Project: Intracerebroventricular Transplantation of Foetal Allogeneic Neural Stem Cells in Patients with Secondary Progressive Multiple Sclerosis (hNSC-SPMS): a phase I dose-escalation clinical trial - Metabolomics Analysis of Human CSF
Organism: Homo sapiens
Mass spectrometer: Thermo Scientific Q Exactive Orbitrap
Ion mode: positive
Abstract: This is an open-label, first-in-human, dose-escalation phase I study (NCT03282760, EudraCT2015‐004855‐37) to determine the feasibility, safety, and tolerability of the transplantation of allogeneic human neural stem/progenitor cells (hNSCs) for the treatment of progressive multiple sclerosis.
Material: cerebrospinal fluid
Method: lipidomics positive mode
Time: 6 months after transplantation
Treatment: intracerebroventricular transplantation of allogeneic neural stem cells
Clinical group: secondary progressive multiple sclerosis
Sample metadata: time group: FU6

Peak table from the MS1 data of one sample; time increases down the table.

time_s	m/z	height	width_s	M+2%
65	424.2171	2.2e4	17	-
65	237.0790	1.8e4	10	-
65	228.2321	1.7e4	12	-
66	309.2057	1.6e5	6	-
66	389.0152	1.2e5	56	-
66	404.9927	8.3e4	33	-
66	385.1192	7.2e4	8	-
66	448.0994	3.4e4	6	-
66	199.0753	2.9e4	21	-
66	490.2279	2.8e4	12	-
66	241.0493	1.9e4	16	-
66	326.0242	1.8e4	14	-
68	483.2712	1.0e5	41	-
68	322.9896	6.0e4	26	-
68	327.2526	5.8e4	27	-
68	407.1010	5.2e4	6	-
68	367.2451	5.0e4	46	-
68	348.0387	4.4e4	33	-
68	597.2001	3.9e4	33	-
68	471.2136	3.7e4	38	-
68	228.1593	3.5e4	41	-
68	521.1833	2.6e4	19	-
68	284.2948	2.4e4	32	-
68	364.9786	2.2e4	14	-
68	130.1591	1.9e4	12	-
69	346.1257	3.4e4	21	-
69	265.1679	2.5e4	19	-
70	359.0560	1.7e5	12	-
70	137.7190	8.6e4	14	-
70	441.0468	6.3e4	10	-
71	334.1156	1.8e5	9	-
71	419.0647	1.0e5	9	-
71	170.1175	9.8e4	143	-
71	435.0413	6.1e4	6	-
71	333.0848	5.6e4	7	-
73	212.0805	2.2e5	6	-
73	266.0866	2.2e5	7	-
73	152.0235	2.1e5	6	-
73	287.0966	2.1e5	9	-
73	192.9792	2.1e5	6	-
73	253.0157	2.0e5	6	-
73	170.0340	1.9e5	6	-
73	288.0780	1.9e5	7	-
73	153.0207	1.8e5	5	-
73	308.0252	1.8e5	5	-
73	251.0029	1.8e5	6	-
73	433.0621	1.8e5	6	-
73	208.0310	1.7e5	7	-
73	254.0138	1.6e5	6	-
73	289.0758	1.6e5	7	-
73	177.1252	1.6e5	6	-
73	270.0675	1.4e5	7	-
73	413.0611	1.3e5	7	-
73	265.0184	1.1e5	4	-
73	194.0472	1.1e5	5	-
73	487.0783	9.7e4	5	-
73	271.0652	9.5e4	9	-
73	396.0691	9.4e4	6	-
73	286.0085	9.3e4	6	-
73	208.0397	9.2e4	7	-
73	272.0476	9.0e4	6	-
73	234.0066	8.8e4	5	-
73	268.0890	8.8e4	7	-
73	291.0377	8.1e4	6	-
73	438.6138	8.0e4	6	-
73	345.0667	7.7e4	10	-
73	134.6394	7.6e4	6	-
73	247.0115	7.5e4	7	-
73	176.9848	7.4e4	5	-
73	184.0454	7.3e4	45	-
73	125.1001	6.7e4	5	-
73	273.0270	6.7e4	9	-
73	273.0448	5.4e4	6	-
73	308.1161	5.3e4	7	-
73	177.1018	4.4e4	9	-
73	358.3028	4.0e4	13	-
73	596.2235	2.8e4	26	-
74	392.0901	1.2e5	5	-
74	393.0870	9.9e4	5	-
74	290.0576	9.3e4	7	-
74	455.2530	6.6e4	7	-
74	291.0556	6.0e4	7	-
74	382.0436	5.9e4	8	-
74	401.0749	5.0e4	10	-
74	461.2890	5.0e4	28	-
74	307.0121	4.8e4	33	-
74	345.1018	4.7e4	7	-
74	163.0633	4.2e4	59	-
74	499.2452	3.6e4	29	-
75	435.0552	2.0e5	6	-
75	397.2923	1.7e5	14	-
75	373.2942	1.6e5	9	-
75	159.0327	1.1e5	65	-
75	341.0177	8.4e4	7	-
75	431.3472	7.5e4	10	-
75	361.0071	6.1e4	5	-
75	221.0869	5.9e4	59	-
75	531.2713	4.6e4	32	-
75	158.9723	3.4e4	24	-
76	390.3207	1.0e5	6	-
76	184.0566	3.3e4	57	-
78	326.0932	1.3e5	50	-
78	243.1188	3.8e4	16	-
78	350.0017	2.8e4	11	-
78	154.0973	2.7e4	14	-
78	200.9964	2.7e4	14	-
79	325.0229	7.1e4	103	-
79	335.1251	6.5e4	46	-
79	383.0470	4.9e4	43	-
79	162.0664	3.7e4	48	-
79	187.1440	3.1e4	15	-
79	260.0802	2.3e4	9	-
80	241.0857	1.6e5	116	-
80	249.1846	5.2e4	9	-
80	198.9888	3.9e4	14	-
80	368.0712	3.4e4	16	-
80	283.2628	3.2e4	9	-
80	302.9736	3.0e4	10	-
80	513.0065	2.4e4	9	-
82	328.3207	4.8e4	14	-
82	205.0857	3.6e4	36	-
82	286.0782	3.3e4	18	-
83	251.1635	7.5e4	37	-
83	179.0762	5.7e4	16	-
83	431.0034	5.3e4	15	-
83	202.0558	3.8e4	18	-
83	182.0661	2.7e4	13	-
83	432.2377	2.3e4	8	-
83	420.9696	2.3e4	8	-
84	496.3393	1.7e5	6	-
84	367.0699	9.4e4	72	-
84	301.1405	7.1e4	38	-
84	218.1064	3.1e4	13	-
84	381.1667	2.9e4	11	-
84	199.0752	2.6e4	11	-
84	468.3890	2.5e4	8	-
84	762.1782	2.5e4	9	-
84	612.1642	2.4e4	9	-
84	300.0238	2.0e4	8	-
85	305.1091	3.1e4	15	-
87	437.2725	3.4e4	15	-
87	279.1478	3.2e4	11	-
88	522.3549	2.0e5	5	-
88	561.1097	1.6e5	5	28
88	487.0919	1.5e5	8	-
88	447.0988	1.4e5	11	-
88	521.1174	1.2e5	6	-
88	577.0837	1.0e5	5	-
88	597.1795	6.9e4	5	-
88	465.1096	5.5e4	6	-
88	503.1062	3.8e4	9	-
88	209.0807	3.6e4	11	-
88	274.2737	3.6e4	32	-
88	128.1070	3.1e4	13	-
88	168.1020	3.0e4	15	-
88	313.2733	2.8e4	14	-
89	285.2421	1.6e5	6	-
89	405.1061	1.4e5	5	-
89	322.9896	6.9e4	55	-
89	596.2020	6.0e4	56	-
89	228.1592	4.4e4	18	-
89	377.1957	4.0e4	15	-
89	671.2172	3.5e4	57	-
89	569.1916	3.5e4	14	-
89	485.2723	3.5e4	15	-
89	474.2674	2.8e4	13	-
89	239.1487	2.4e4	13	-
90	670.2177	4.9e4	71	-
90	313.1433	4.1e4	39	-
90	642.2092	3.0e4	15	-
93	545.1197	1.8e5	4	-
93	242.0729	1.7e5	5	-
93	524.1817	1.4e5	5	-
93	523.0684	1.3e5	9	-
93	208.0399	1.0e5	7	-
93	482.1360	8.7e4	11	-
93	345.1017	7.6e4	14	-
93	374.2979	6.2e4	15	-
93	329.0353	6.2e4	9	-
93	140.9856	3.7e4	47	-
94	248.9879	1.4e5	6	-
94	268.0888	1.3e5	10	-
94	125.1002	1.2e5	10	-
94	243.0708	1.1e5	5	-
94	143.0550	1.0e5	82	-
94	291.0556	8.8e4	7	-
94	371.3021	8.7e4	6	-
94	286.0089	8.0e4	10	-
94	247.0118	7.6e4	9	-
94	291.0379	6.6e4	9	-
94	272.0473	5.9e4	10	-
94	177.1017	5.0e4	12	-
95	415.0875	2.1e5	16	-
95	288.0785	2.1e5	7	-
95	193.0501	2.0e5	6	-
95	177.1253	2.0e5	9	-
95	265.0183	1.9e5	10	-
95	192.9795	1.9e5	7	-
95	359.0624	1.8e5	11	-
95	266.0866	1.8e5	9	-
